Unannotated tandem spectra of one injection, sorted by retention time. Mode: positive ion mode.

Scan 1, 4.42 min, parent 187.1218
{"x": [118.9642, 123.0823, 127.0708, 133.0970, 143.1112, 144.9684, 145.9502, 147.9550, 162.9659, 163.1158, 164.0780, 187.1212],
 "h": [26, 30, 17, 22, 28, 24, 25, 24, 21, 24, 29, 100]}

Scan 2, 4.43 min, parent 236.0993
{"x": [96.0892, 125.0219, 125.0945, 126.1012, 135.0812, 138.8661, 147.0414, 154.9669, 163.0827, 188.9682, 189.0448, 195.0989, 209.0488, 212.1113, 215.0693, 218.1330, 219.0334, 223.1199, 224.0990, 227.0566, 229.0870, 236.0985],
 "h": [13, 16, 26, 13, 16, 20, 9, 14, 12, 19, 19, 19, 25, 18, 13, 9, 10, 18, 18, 30, 9, 100]}

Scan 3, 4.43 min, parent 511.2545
{"x": [83.0487, 133.1039, 137.0941, 223.1675, 233.0713, 237.1268, 247.0820, 267.1243, 291.1565, 295.1091, 295.1489, 328.6950, 335.2364, 336.0677, 363.1378, 393.2036, 469.0361, 471.3189, 483.2494, 509.1325, 509.3033, 511.2525],
 "h": [12, 12, 11, 11, 12, 13, 11, 17, 13, 12, 17, 12, 11, 14, 12, 13, 11, 11, 13, 18, 20, 100]}

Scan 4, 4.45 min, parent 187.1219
{"x": [96.0872, 100.9562, 101.9646, 108.0309, 116.9603, 133.0716, 134.8198, 145.0977, 145.9548, 163.1166, 181.9487, 181.9702, 187.1192],
 "h": [42, 48, 32, 49, 24, 47, 23, 42, 35, 48, 100, 11, 84]}

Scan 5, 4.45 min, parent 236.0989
{"x": [96.9553, 117.0723, 125.0885, 161.1163, 169.0012, 173.0824, 178.1248, 178.1487, 188.0827, 193.0830, 196.1342, 201.0873, 201.1296, 201.1776, 202.0678, 209.0485, 215.0778, 217.1903, 219.1481, 227.0584, 227.0820, 236.1021],
 "h": [13, 33, 32, 48, 24, 52, 28, 30, 20, 33, 17, 20, 30, 12, 47, 37, 39, 36, 46, 36, 41, 100]}

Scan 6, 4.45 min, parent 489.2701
{"x": [107.0918, 111.0498, 125.0952, 165.1298, 191.1080, 227.1218, 245.1388, 249.1037, 275.1402, 283.0966, 283.1590, 301.1585, 303.0974, 317.9699, 349.6723, 401.2273, 453.2358, 469.1477, 471.2646, 472.2560, 487.1812, 489.2641],
 "h": [34, 33, 40, 35, 33, 80, 71, 34, 34, 33, 86, 59, 38, 46, 33, 53, 49, 35, 45, 51, 37, 100]}

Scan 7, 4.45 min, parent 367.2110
{"x": [153.0921, 172.0784, 181.1121, 183.1156, 189.1240, 195.0348, 197.0969, 205.1176, 216.0538, 224.1375, 231.0762, 242.1204, 245.1149, 305.1903, 323.2260, 324.1497, 349.2034, 350.2308, 351.2526, 365.1367, 365.1866, 365.2222],
 "h": [29, 25, 26, 25, 25, 25, 26, 30, 25, 26, 28, 25, 33, 32, 28, 26, 42, 25, 29, 51, 28, 100]}

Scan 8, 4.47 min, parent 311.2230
{"x": [99.0834, 117.0680, 125.0575, 125.0997, 135.0426, 139.0937, 151.0747, 155.1052, 181.1229, 197.1167, 213.0862, 223.1407, 247.0851, 259.1767, 259.1991, 260.1227, 266.2117, 268.1342, 276.2029, 291.1972, 293.2152, 311.2252],
 "h": [53, 58, 51, 48, 50, 52, 48, 48, 92, 55, 63, 59, 53, 53, 50, 49, 50, 50, 49, 98, 100, 49]}

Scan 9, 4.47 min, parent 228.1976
{"x": [95.0832, 97.0691, 101.9627, 107.0878, 109.0986, 115.0783, 123.0845, 125.0619, 138.0745, 139.1101, 175.1480, 185.1629, 186.9573, 187.1168, 193.1546, 195.0655, 208.0842, 210.0842, 211.1339, 211.1662, 218.0886, 228.1958],
 "h": [33, 32, 32, 41, 43, 32, 36, 40, 43, 34, 32, 47, 35, 57, 33, 42, 39, 39, 37, 37, 42, 100]}

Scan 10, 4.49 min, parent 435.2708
{"x": [95.0853, 123.1133, 161.0610, 187.0827, 211.0230, 227.1284, 228.1342, 245.1390, 246.1433, 247.0572, 251.1385, 286.1795, 291.1976, 346.1687, 373.2041, 394.1319, 397.2115, 415.2391, 417.2491, 433.2185, 433.2552, 435.2706],
 "h": [7, 7, 7, 8, 7, 22, 8, 9, 14, 7, 7, 7, 7, 7, 7, 7, 13, 20, 10, 8, 27, 100]}

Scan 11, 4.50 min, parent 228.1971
{"x": [83.0886, 95.0833, 99.0419, 105.9356, 129.0913, 136.9545, 138.1636, 147.1284, 149.0635, 154.0938, 158.0444, 168.9912, 175.1521, 176.0963, 187.1317, 193.1543, 195.0880, 198.1549, 209.1509, 211.1321, 211.1681, 228.1967],
 "h": [23, 27, 19, 23, 19, 28, 22, 23, 22, 20, 24, 20, 21, 29, 19, 48, 27, 23, 20, 80, 33, 100]}

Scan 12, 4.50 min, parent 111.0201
{"x": [79.0004, 79.0210, 80.0172, 87.0107, 88.0216, 97.0291, 98.1368, 99.0161, 100.0108, 102.0391, 106.0143, 109.0163],
 "h": [66, 60, 45, 16, 100, 57, 10, 50, 58, 51, 52, 56]}

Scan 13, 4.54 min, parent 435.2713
{"x": [107.0775, 120.0891, 133.0648, 195.1072, 231.0975, 251.1309, 256.0814, 264.1473, 267.0729, 303.1393, 329.1534, 370.6744, 389.2043, 392.0678, 399.2528, 400.1122, 415.2360, 417.2501, 419.2409, 433.2168, 433.2528, 435.2682],
 "h": [15, 13, 12, 11, 12, 17, 12, 12, 12, 15, 13, 14, 15, 15, 11, 16, 15, 21, 15, 21, 19, 100]}

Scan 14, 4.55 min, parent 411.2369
{"x": [97.0652, 101.0623, 141.0912, 158.1694, 169.0845, 178.0798, 180.0746, 183.1139, 223.1348, 225.0833, 225.1101, 229.0840, 255.1586, 262.1457, 281.1547, 300.1252, 359.1817, 376.2125, 390.0882, 393.2194, 409.2525, 411.2386],
 "h": [36, 38, 35, 32, 32, 32, 33, 35, 32, 36, 36, 40, 34, 42, 45, 48, 42, 37, 38, 34, 49, 100]}

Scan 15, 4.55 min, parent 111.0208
{"x": [86.9995, 88.0235, 91.0344, 98.9646, 102.0370, 102.1175, 103.9579],
 "h": [77, 100, 82, 55, 80, 37, 15]}

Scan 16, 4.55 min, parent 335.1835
{"x": [96.0482, 128.8968, 139.0444, 187.1070, 193.1136, 207.1035, 221.0791, 223.0426, 229.0870, 233.0987, 245.0746, 248.1280, 265.1380, 277.1458, 291.2177, 293.1806, 295.0715, 299.2226, 303.1774, 311.7127, 324.6519, 335.1820],
 "h": [27, 25, 23, 26, 23, 29, 24, 29, 25, 26, 26, 25, 23, 30, 27, 35, 29, 26, 33, 26, 26, 100]}

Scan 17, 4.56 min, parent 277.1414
{"x": [107.0816, 129.0731, 139.0351, 139.9847, 143.0816, 164.0296, 166.0853, 167.0665, 177.0588, 185.1196, 211.1674, 213.9325, 223.0902, 225.0863, 237.0778, 253.0047, 254.0250, 265.1089, 270.0801, 274.0884, 277.1385],
 "h": [17, 14, 14, 9, 12, 9, 18, 13, 10, 11, 16, 8, 17, 13, 11, 8, 15, 11, 18, 12, 100]}

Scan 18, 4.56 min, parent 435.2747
{"x": [109.1032, 121.1185, 153.0898, 181.1123, 193.0860, 233.0926, 235.1359, 239.1692, 276.1648, 302.1664, 322.1502, 335.1380, 348.1523, 361.1534, 376.1971, 387.2162, 415.1597, 415.2368, 417.2466, 417.2791, 433.2510, 435.2729],
 "h": [14, 16, 14, 15, 14, 13, 19, 13, 18, 13, 16, 15, 14, 16, 15, 16, 19, 16, 21, 15, 49, 100]}

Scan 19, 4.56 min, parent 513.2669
{"x": [95.0871, 109.0637, 143.0745, 163.1107, 184.0759, 202.0058, 205.1919, 236.1716, 258.1142, 259.2281, 267.1869, 269.9493, 277.1778, 343.1793, 395.2070, 420.2767, 437.1794, 495.2980, 511.2223, 511.2589, 511.2688, 513.2672],
 "h": [22, 18, 18, 18, 22, 18, 23, 17, 18, 20, 18, 23, 19, 18, 20, 19, 22, 19, 31, 47, 21, 100]}

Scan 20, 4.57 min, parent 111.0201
{"x": [88.0197, 91.0307, 97.0044, 99.0121, 100.9584],
 "h": [96, 100, 96, 87, 49]}

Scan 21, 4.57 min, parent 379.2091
{"x": [82.0253, 95.0503, 109.0699, 123.0366, 125.1287, 153.0938, 169.0971, 217.0762, 240.1274, 251.0679, 251.1593, 266.1501, 273.1897, 277.1977, 297.1846, 329.0993, 333.1577, 335.2182, 340.9707, 363.2053, 377.2255, 379.2106],
 "h": [29, 26, 36, 34, 27, 26, 31, 30, 30, 26, 28, 30, 26, 25, 35, 27, 28, 38, 29, 26, 33, 100]}

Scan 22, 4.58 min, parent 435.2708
{"x": [125.0909, 133.0993, 189.1121, 209.0731, 219.0688, 233.1595, 237.1514, 257.1623, 276.1814, 308.1636, 319.1389, 341.1362, 349.2003, 376.9658, 377.2286, 416.2473, 417.0963, 417.2260, 433.2095, 433.2552, 433.3347, 435.2741],
 "h": [15, 7, 8, 7, 8, 7, 8, 9, 9, 7, 8, 9, 8, 8, 9, 9, 8, 8, 18, 24, 9, 100]}

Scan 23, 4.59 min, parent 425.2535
{"x": [83.0832, 123.0426, 139.1031, 183.0970, 196.1121, 209.1226, 209.1565, 217.0463, 229.0449, 247.0759, 247.1572, 249.1574, 263.1360, 352.1782, 370.1613, 393.2511, 405.2322, 406.1702, 409.2552, 423.2346, 423.2708, 425.2532],
 "h": [27, 30, 24, 30, 23, 24, 29, 23, 23, 26, 24, 23, 24, 29, 30, 24, 26, 23, 24, 61, 46, 100]}

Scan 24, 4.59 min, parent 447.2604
{"x": [133.0632, 134.0723, 139.0093, 151.0773, 216.1184, 227.1287, 241.1396, 245.1405, 253.1472, 259.1573, 268.1246, 291.1329, 309.1146, 317.1546, 335.1600, 353.6699, 379.1676, 393.2984, 415.1841, 429.2465, 431.1666, 445.2241],
 "h": [80, 32, 29, 33, 31, 100, 29, 55, 32, 48, 31, 30, 34, 29, 42, 32, 39, 35, 30, 67, 33, 30]}

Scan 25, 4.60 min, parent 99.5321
{"x": [78.9985, 79.0180, 88.0218, 97.0319],
 "h": [100, 91, 98, 82]}

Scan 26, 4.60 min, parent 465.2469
{"x": [102.0652, 127.0933, 135.0789, 155.1355, 185.1358, 225.1102, 227.1422, 245.1245, 249.1064, 279.1713, 281.1314, 282.2169, 293.0546, 392.2295, 427.3112, 429.2428, 445.3056, 447.2781, 463.2603, 463.2941, 463.3054, 465.2441],
 "h": [12, 10, 12, 12, 13, 11, 13, 11, 29, 11, 10, 11, 14, 12, 10, 10, 10, 14, 23, 18, 26, 100]}

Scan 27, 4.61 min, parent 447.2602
{"x": [125.0962, 129.0211, 133.0676, 134.0677, 163.1539, 165.0252, 186.1011, 209.0903, 233.1139, 239.0953, 242.1454, 245.1338, 259.1512, 265.1478, 271.1614, 319.1851, 357.1516, 403.1595, 411.2444, 420.1787, 421.2605, 427.2192],
 "h": [99, 74, 60, 88, 51, 61, 54, 57, 53, 58, 51, 74, 100, 58, 60, 52, 54, 58, 56, 59, 54, 59]}

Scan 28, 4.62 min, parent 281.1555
{"x": [85.1016, 105.0704, 133.0694, 145.1027, 147.0390, 171.0723, 173.0983, 176.0512, 208.0871, 209.1306, 211.0747, 212.0794, 213.0921, 214.0141, 225.0877, 238.0993, 239.1261, 252.1349, 260.1196, 263.1503, 272.0986, 281.1517],
 "h": [34, 31, 28, 32, 29, 32, 30, 34, 36, 27, 49, 50, 27, 29, 48, 28, 28, 28, 34, 32, 27, 100]}

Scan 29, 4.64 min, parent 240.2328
{"x": [95.0484, 122.9875, 147.1187, 157.0152, 163.0721, 164.0755, 183.1725, 193.1165, 195.1073, 198.0512, 200.0898, 209.0472, 218.0920, 218.1214, 219.0895, 219.1366, 222.1520, 229.0962, 230.1094, 233.0016, 235.0872, 240.2321],
 "h": [12, 11, 13, 14, 20, 19, 19, 7, 12, 20, 17, 8, 14, 12, 14, 16, 10, 14, 22, 16, 17, 100]}

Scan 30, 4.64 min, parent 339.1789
{"x": [103.0347, 123.0802, 145.1004, 149.0999, 163.1083, 163.1464, 178.0639, 203.1048, 211.0981, 219.0807, 240.2432, 265.1868, 301.2090, 305.1351, 311.1334, 312.1242, 318.6841, 328.7854, 331.7149, 337.1031, 337.2059, 339.1764],
 "h": [20, 19, 19, 19, 25, 18, 22, 22, 22, 19, 24, 26, 28, 26, 19, 24, 32, 19, 24, 20, 20, 100]}

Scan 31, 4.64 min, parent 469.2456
{"x": [121.0638, 129.0573, 137.1268, 143.0484, 151.0700, 187.0772, 197.1196, 207.0464, 210.0815, 235.1360, 257.1879, 275.1142, 391.2134, 423.1757, 427.1551, 443.6994, 445.0000, 449.2883, 453.3599, 467.2491, 467.3036, 469.2406],
 "h": [11, 10, 10, 13, 10, 11, 11, 12, 10, 12, 11, 10, 10, 12, 15, 13, 12, 10, 11, 10, 11, 100]}

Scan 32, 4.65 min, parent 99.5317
{"x": [88.0029, 88.0253, 90.5036, 97.0238],
 "h": [100, 97, 98, 98]}

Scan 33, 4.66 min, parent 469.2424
{"x": [123.0824, 163.1138, 171.1036, 182.1262, 251.1171, 263.1521, 279.1562, 281.1067, 286.1356, 303.1256, 357.0992, 371.6984, 409.2122, 427.1427, 451.2411, 460.7717, 461.2545, 467.1848, 467.2320, 467.2385, 467.2689, 469.2411],
 "h": [13, 11, 12, 14, 12, 11, 14, 14, 17, 13, 11, 16, 12, 12, 13, 13, 13, 11, 21, 21, 22, 100]}

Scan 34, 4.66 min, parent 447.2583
{"x": [85.0374, 93.0719, 111.0472, 125.0937, 135.0836, 137.0919, 139.1102, 171.1013, 185.1224, 203.1100, 227.1364, 231.0342, 241.1425, 241.1714, 259.1537, 261.1493, 353.1649, 411.2441, 429.2491, 430.2475, 445.2183, 445.2531],
 "h": [48, 41, 39, 57, 42, 43, 86, 83, 40, 38, 79, 41, 85, 43, 50, 61, 39, 38, 100, 41, 62, 63]}

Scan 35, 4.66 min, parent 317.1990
{"x": [99.0498, 101.0564, 109.0637, 123.0868, 129.0483, 130.0586, 133.0948, 158.1269, 163.1108, 171.1400, 172.1465, 201.1102, 216.0629, 227.0704, 229.0781, 244.1068, 255.0602, 292.1730, 296.1290, 298.1978, 299.1539, 300.1771],
 "h": [88, 61, 71, 54, 71, 61, 56, 55, 64, 66, 68, 56, 52, 74, 56, 100, 55, 76, 96, 54, 75, 55]}

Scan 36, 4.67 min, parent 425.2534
{"x": [83.0868, 138.0653, 145.0999, 149.1315, 156.1113, 177.0536, 181.1017, 203.0992, 205.0666, 220.1365, 265.1900, 283.1473, 285.0459, 309.1497, 313.2116, 319.0857, 327.1203, 350.1494, 381.2166, 419.1882, 423.2313, 425.2476],
 "h": [33, 35, 34, 38, 31, 30, 32, 33, 33, 37, 32, 29, 29, 30, 30, 29, 32, 33, 30, 36, 89, 100]}

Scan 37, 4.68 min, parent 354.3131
{"x": [99.0458, 109.1032, 119.0967, 123.1155, 173.1402, 177.1224, 185.1738, 194.2049, 241.2637, 267.0600, 277.2497, 282.3006, 292.2682, 304.1520, 309.0516, 311.3089, 320.2639, 321.2550, 323.1691, 350.8423, 352.3014, 354.3113],
 "h": [22, 20, 23, 23, 22, 20, 20, 23, 22, 21, 39, 19, 23, 22, 22, 19, 78, 27, 21, 19, 22, 100]}

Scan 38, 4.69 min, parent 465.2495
{"x": [111.0408, 121.0682, 125.0998, 159.1270, 160.0799, 175.0756, 222.1400, 249.1228, 259.2121, 263.1586, 265.1446, 267.1479, 271.1147, 277.1778, 295.2220, 299.0919, 339.7445, 383.0879, 454.2204, 463.2637, 463.3059, 465.2525],
 "h": [21, 15, 15, 19, 16, 20, 16, 21, 15, 15, 20, 15, 16, 16, 16, 16, 17, 16, 17, 24, 22, 100]}

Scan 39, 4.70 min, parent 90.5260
{"x": [79.0198, 81.5195, 88.0061, 88.0236, 90.5300],
 "h": [40, 42, 55, 100, 47]}

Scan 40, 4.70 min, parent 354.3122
{"x": [133.1065, 149.1168, 151.0796, 153.1242, 184.1352, 196.1733, 207.0949, 236.2051, 249.2421, 263.1003, 299.1984, 302.2528, 311.2911, 320.2636, 321.2627, 333.1334, 337.1630, 337.2914, 337.8174, 338.7105, 345.1378, 354.3122],
 "h": [22, 19, 21, 16, 20, 16, 18, 19, 19, 16, 17, 17, 16, 21, 21, 16, 17, 32, 21, 16, 17, 100]}

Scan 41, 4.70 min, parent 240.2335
{"x": [81.0745, 111.0827, 112.0202, 138.0605, 142.9649, 149.0123, 163.0757, 163.1132, 174.0762, 179.1783, 181.1604, 183.1050, 195.1349, 209.0527, 217.0878, 218.1241, 228.1060, 228.1390, 229.0719, 240.2333],
 "h": [24, 18, 16, 14, 12, 16, 19, 5, 23, 17, 16, 19, 19, 18, 18, 16, 20, 16, 12, 100]}

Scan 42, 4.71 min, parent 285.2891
{"x": [121.0243, 128.1138, 139.0796, 149.1071, 155.1775, 166.1365, 180.0718, 188.1183, 217.1112, 225.2594, 226.0965, 231.0551, 238.1391, 239.1382, 240.2347, 241.2293, 255.1840, 261.0222, 261.1637, 262.7259, 266.1759, 269.1715],
 "h": [20, 34, 22, 28, 25, 25, 41, 33, 30, 23, 22, 36, 32, 22, 100, 27, 21, 20, 29, 32, 26, 21]}

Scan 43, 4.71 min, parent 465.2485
{"x": [151.1089, 163.1233, 178.0638, 203.1103, 252.0905, 267.1509, 273.1566, 292.2475, 305.1487, 309.1739, 323.0974, 363.1719, 367.1461, 393.2310, 397.2509, 405.2096, 407.1974, 407.2255, 419.2405, 446.2346, 463.2274, 463.2668],
 "h": [36, 44, 40, 38, 34, 40, 34, 36, 37, 34, 37, 40, 40, 40, 38, 36, 34, 49, 39, 35, 35, 100]}

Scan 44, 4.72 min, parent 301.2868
{"x": [153.0945, 183.1748, 240.2324, 241.1713, 241.2344, 243.1620, 267.2288, 283.1823, 283.2506, 291.1562, 292.1044, 301.2859],
 "h": [2, 3, 100, 2, 20, 3, 2, 2, 2, 2, 2, 77]}

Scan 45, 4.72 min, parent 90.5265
{"x": [79.0174, 79.3916, 81.5123, 88.0245, 88.5263],
 "h": [100, 17, 25, 66, 24]}

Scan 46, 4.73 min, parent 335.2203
{"x": [92.0684, 116.0731, 125.9916, 146.1689, 168.0788, 169.1254, 189.2198, 191.1052, 195.0764, 207.1405, 209.0814, 223.0691, 227.1329, 261.2214, 275.1501, 291.1868, 295.1293, 317.1895, 317.2204, 322.1462, 333.2112, 335.2184],
 "h": [20, 15, 22, 15, 20, 17, 18, 17, 17, 20, 16, 20, 17, 17, 20, 19, 15, 15, 23, 17, 16, 100]}

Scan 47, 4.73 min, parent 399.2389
{"x": [99.0456, 101.0577, 111.0805, 129.0548, 131.0863, 142.1687, 143.1005, 189.1240, 211.1335, 227.1264, 234.1296, 241.1458, 261.1121, 267.1149, 283.1535, 287.1628, 297.0916, 299.1362, 347.2834, 381.2471, 396.6876, 399.2341],
 "h": [42, 54, 40, 100, 53, 46, 50, 46, 56, 77, 62, 42, 48, 48, 68, 45, 46, 40, 50, 58, 49, 73]}

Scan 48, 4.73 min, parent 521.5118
{"x": [109.0739, 149.0948, 177.1274, 181.0859, 237.1584, 319.2025, 323.1400, 333.1605, 347.1425, 349.2072, 363.2399, 375.2515, 420.2720, 422.2695, 423.1984, 442.9947, 498.4844, 503.2574, 519.2991, 519.3159, 519.3315, 519.7850],
 "h": [17, 21, 21, 19, 20, 21, 18, 22, 22, 18, 18, 20, 18, 19, 19, 18, 27, 19, 100, 41, 78, 18]}

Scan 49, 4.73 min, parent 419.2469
{"x": [97.1062, 135.0787, 139.0724, 149.0245, 160.9875, 227.1305, 229.1463, 233.1150, 234.1097, 245.1491, 263.1388, 275.1203, 309.1526, 367.2373, 385.1937, 399.2359, 401.1527, 408.0649, 408.1132, 417.1657, 417.2172, 417.2587],
 "h": [45, 39, 45, 39, 36, 36, 42, 39, 54, 38, 40, 38, 40, 36, 37, 46, 49, 37, 41, 39, 100, 41]}

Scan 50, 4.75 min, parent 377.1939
{"x": [107.0877, 137.0987, 139.0795, 157.0874, 162.0752, 177.0825, 185.1330, 189.0858, 210.1332, 211.0892, 233.0773, 233.1320, 243.2056, 248.0432, 326.6809, 336.1733, 358.2015, 359.2004, 375.1772, 375.2075, 375.2440, 377.1946],
 "h": [36, 43, 36, 34, 41, 33, 43, 45, 30, 49, 33, 31, 30, 33, 39, 31, 37, 44, 38, 30, 32, 100]}

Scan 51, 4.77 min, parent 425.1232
{"x": [94.0728, 153.0869, 186.0060, 207.8286, 216.0597, 236.1072, 258.1971, 305.1313, 325.1646, 357.1777, 371.7247, 375.7569, 379.0820, 395.0711, 395.1236, 408.6925, 409.4774, 410.0999, 416.2590, 423.2205, 423.2644, 425.1205],
 "h": [11, 11, 12, 12, 11, 10, 12, 12, 11, 11, 11, 15, 10, 66, 11, 11, 11, 12, 11, 11, 14, 100]}

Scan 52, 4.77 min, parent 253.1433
{"x": [121.1075, 141.9008, 159.1193, 162.0574, 164.0575, 169.9314, 177.1328, 180.2294, 181.0746, 191.1851, 211.0602, 211.1730, 212.0126, 213.0890, 219.0715, 221.1028, 229.9220, 237.1756, 237.2256, 253.1401],
 "h": [19, 4, 14, 23, 32, 13, 14, 8, 20, 28, 18, 15, 14, 16, 26, 22, 16, 18, 13, 100]}

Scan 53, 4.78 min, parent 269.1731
{"x": [108.0620, 121.0615, 125.1064, 135.0788, 145.1050, 169.0892, 179.0716, 181.0586, 199.0717, 203.1216, 206.1022, 207.1406, 223.1303, 224.1312, 225.1100, 233.1471, 238.0960, 241.1150, 245.1056, 247.1288, 252.1662, 269.1748],
 "h": [18, 15, 14, 14, 14, 13, 21, 18, 19, 21, 20, 14, 76, 16, 15, 16, 14, 21, 21, 15, 13, 100]}

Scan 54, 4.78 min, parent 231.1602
{"x": [97.1102, 109.1010, 121.1010, 121.1250, 139.1091, 145.1074, 149.0973, 156.1384, 161.0936, 187.1178, 189.0830, 200.0726, 203.1304, 211.9923, 212.1691, 213.1442, 213.1646, 215.1479, 231.1581],
 "h": [27, 28, 24, 30, 24, 22, 14, 21, 22, 21, 21, 28, 29, 20, 18, 26, 19, 14, 100]}

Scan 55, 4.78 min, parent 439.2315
{"x": [81.0709, 105.0687, 111.0407, 161.1239, 207.0977, 240.0871, 252.1378, 268.1406, 270.1944, 287.1461, 307.1893, 321.2112, 341.2277, 361.1946, 372.9498, 400.1716, 419.1795, 419.2355, 421.2621, 425.1250, 437.2533, 439.2329],
 "h": [52, 43, 43, 50, 47, 43, 57, 52, 44, 51, 48, 58, 54, 48, 54, 56, 45, 48, 83, 56, 100, 98]}

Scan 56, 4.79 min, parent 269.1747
{"x": [99.0794, 109.1010, 145.0954, 151.1456, 178.0478, 193.1522, 196.0869, 206.0809, 207.0691, 209.1678, 219.1216, 222.0538, 223.1302, 224.1357, 225.1190, 245.0869, 246.1380, 249.1129, 251.1682, 257.0663, 267.1541, 269.1718],
 "h": [14, 14, 20, 9, 9, 14, 12, 14, 11, 10, 13, 18, 56, 22, 13, 13, 11, 16, 13, 11, 13, 100]}

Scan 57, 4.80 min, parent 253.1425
{"x": [83.0250, 83.0903, 93.0703, 125.0975, 138.1236, 151.1163, 153.1241, 165.0148, 178.1355, 181.1148, 182.0991, 191.1108, 193.1301, 195.1071, 197.1138, 197.1557, 217.0965, 219.1423, 221.0289, 230.8917, 245.1555, 253.1435],
 "h": [51, 51, 56, 44, 52, 34, 51, 42, 35, 56, 47, 63, 60, 71, 61, 61, 50, 51, 47, 49, 36, 100]}

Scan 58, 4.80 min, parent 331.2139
{"x": [89.0872, 93.0669, 95.0871, 96.0891, 97.1001, 107.0836, 123.1220, 141.0912, 142.0976, 143.1110, 147.1161, 153.0946, 155.0734, 171.1015, 172.1130, 189.1115, 264.1957, 294.1115, 295.2267, 312.1343, 313.1972, 320.1313],
 "h": [14, 18, 15, 17, 17, 20, 15, 16, 17, 38, 20, 19, 19, 43, 21, 100, 16, 21, 19, 16, 45, 20]}

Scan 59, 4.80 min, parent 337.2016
{"x": [101.0603, 121.0987, 123.0867, 141.0888, 141.1266, 146.9761, 161.0936, 167.0278, 181.0720, 185.0247, 192.0943, 209.1128, 219.1275, 221.1088, 242.1143, 258.0596, 264.1148, 265.1346, 293.2009, 318.1084, 335.2178, 337.2019],
 "h": [30, 26, 21, 22, 24, 22, 20, 26, 20, 21, 21, 24, 20, 21, 22, 20, 20, 22, 25, 24, 21, 100]}

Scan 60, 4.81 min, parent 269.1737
{"x": [107.0943, 109.1052, 119.0858, 121.0988, 124.0203, 155.1082, 163.0802, 197.1251, 210.1189, 222.1549, 223.1287, 224.1348, 225.0385, 225.1371, 233.0289, 243.1127, 245.1308, 249.0255, 250.1102, 251.0963, 253.1978, 269.1715],
 "h": [14, 16, 20, 13, 13, 12, 12, 17, 19, 14, 48, 12, 12, 13, 12, 14, 16, 18, 12, 14, 12, 100]}

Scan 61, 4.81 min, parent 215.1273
{"x": [104.0512, 105.0558, 121.1010, 123.0669, 153.0873, 169.1619, 184.1083, 197.1615, 203.0906, 215.1248],
 "h": [27, 100, 11, 30, 28, 45, 41, 25, 37, 30]}

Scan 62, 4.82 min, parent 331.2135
{"x": [93.0711, 97.1044, 111.0954, 125.1001, 126.1013, 153.0873, 157.1249, 171.1018, 189.1088, 191.0725, 225.0923, 232.9316, 240.0842, 247.2104, 251.1215, 261.1060, 277.2076, 284.1595, 303.1463, 312.2235, 313.1980, 314.2031],
 "h": [23, 22, 20, 20, 21, 56, 19, 50, 100, 27, 20, 26, 25, 26, 27, 19, 24, 26, 31, 21, 33, 33]}

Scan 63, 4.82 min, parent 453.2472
{"x": [95.0503, 123.0470, 157.0975, 200.0784, 207.0940, 217.1202, 227.1273, 265.1089, 267.1641, 275.1801, 281.1915, 301.2676, 322.1395, 323.2192, 333.6569, 352.2080, 429.2141, 432.0389, 442.7063, 451.2658, 451.3059, 453.2489],
 "h": [13, 13, 13, 14, 13, 14, 21, 13, 14, 14, 14, 13, 13, 14, 12, 14, 13, 13, 12, 38, 36, 100]}

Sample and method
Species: Homo sapiens
Acquired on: maXis
Time: 4 months after first collection (Time2)
Extract: ethanol-water (1:1)
Method: maXis Impact, ESI positive
Material: phone surface swab
Title: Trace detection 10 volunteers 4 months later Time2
